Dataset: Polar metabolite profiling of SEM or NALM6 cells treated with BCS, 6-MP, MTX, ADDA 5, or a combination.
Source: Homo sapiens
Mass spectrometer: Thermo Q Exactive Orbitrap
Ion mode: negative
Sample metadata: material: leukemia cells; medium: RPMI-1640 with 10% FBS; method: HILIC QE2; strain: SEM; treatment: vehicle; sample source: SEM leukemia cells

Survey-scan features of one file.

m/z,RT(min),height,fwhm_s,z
181.063,10.39,2.2e5,12,-
113.007,10.39,2.1e5,20,-
519.074,10.39,2.0e5,6,-
86.987,10.39,1.9e5,13,-
465.089,10.42,4.2e5,27,1
289.068,10.42,2.5e5,12,-
193.063,10.42,2.2e5,13,-
417.053,10.44,7.6e5,12,-
129.026,10.44,4.4e5,6,-
191.012,10.44,4.3e5,9,-
151.052,10.44,2.9e5,13,-
155.001,10.44,2.6e5,9,-
367.071,10.44,2.2e5,18,-
440.998,10.46,5.7e5,13,-
368.009,10.46,4.4e5,15,-
399.042,10.47,8.5e5,13,-
170.047,10.47,4.8e5,19,-
190.073,10.47,3.7e5,29,-
216.052,10.47,2.6e5,19,-
615.017,10.47,2.6e5,9,1
422.989,10.49,2.7e5,12,-
127.005,10.49,1.2e6,34,-
421.024,10.49,3.3e5,16,-
233.011,10.49,3.1e5,13,-
135.058,10.49,2.5e5,41,-
77.013,10.49,2.2e5,16,-
122.026,10.49,2.2e5,13,-
424.042,10.51,2.1e6,13,-
338.073,10.51,6.4e5,3,-
601.072,10.51,4.2e5,6,-
363.069,10.51,3.1e5,3,-
406.032,10.51,2.3e6,13,-
155.001,10.51,2.4e5,6,-
520.004,10.53,2.0e5,11,-
228.997,10.54,1.2e6,16,1
184.026,10.54,1.1e6,12,1
119.000,10.54,4.8e5,13,-
72.993,10.54,4.6e5,24,-
166.016,10.54,4.6e5,13,-
325.078,10.54,2.0e5,13,-
437.019,10.56,1.6e6,12,1
438.982,10.56,5.1e5,10,1
140.037,10.56,4.0e5,16,-
189.022,10.56,3.8e5,16,-
574.091,10.56,2.9e5,16,1
260.041,10.56,2.7e5,13,-
415.037,10.58,3.8e6,11,1
598.104,10.58,2.0e5,7,1
422.027,10.59,3.8e6,10,-
201.005,10.59,9.4e5,18,-
453.994,10.59,4.1e5,9,-
459.001,10.59,3.8e5,14,-
154.982,10.59,3.2e5,16,-
596.073,10.59,3.0e5,14,-
75.011,10.59,2.0e5,7,-
303.055,10.61,2.7e5,22,-
351.094,10.61,3.2e5,44,-
456.993,10.61,2.4e5,11,-
232.047,10.61,2.0e5,18,-
100.040,10.66,5.0e5,103,-
323.062,10.69,8.0e5,16,1
333.059,10.69,4.8e5,10,1
407.083,10.69,2.1e5,23,-
302.052,10.71,2.5e6,21,-
367.052,10.71,1.1e6,3,1
382.063,10.71,1.1e6,4,-
383.047,10.71,8.7e5,3,-
88.988,10.71,7.9e5,30,-
426.057,10.71,5.4e5,3,-
338.073,10.71,5.2e5,3,-
385.063,10.71,4.1e5,3,-
410.047,10.71,3.8e5,3,-
292.067,10.71,3.7e5,10,-
375.038,10.71,3.4e5,3,-
381.048,10.71,3.1e5,13,-
337.089,10.71,2.9e5,32,-
319.078,10.71,2.6e5,3,-
381.079,10.71,2.1e5,6,-
172.026,10.71,2.1e5,19,-
578.960,10.74,2.4e6,22,1
379.966,10.76,4.0e5,22,-
369.031,10.76,2.7e5,12,-
395.028,10.78,2.9e6,12,1
377.017,10.78,2.4e6,12,1
392.016,10.78,1.0e6,21,-
376.021,10.78,6.2e5,12,-
335.976,10.78,4.7e5,23,-
177.005,10.79,2.7e6,13,1
161.047,10.79,1.4e6,13,1
349.022,10.79,9.1e5,12,1
394.031,10.79,7.0e5,12,-
361.022,10.79,6.0e5,13,1
125.026,10.79,3.3e5,13,-
198.987,10.79,2.7e5,16,-
348.026,10.79,2.7e5,12,-
203.001,10.79,2.1e5,10,-
362.005,10.81,7.7e5,10,-
333.027,10.81,3.5e5,10,-
365.054,10.81,2.9e5,9,1
363.002,10.81,3.2e6,9,1
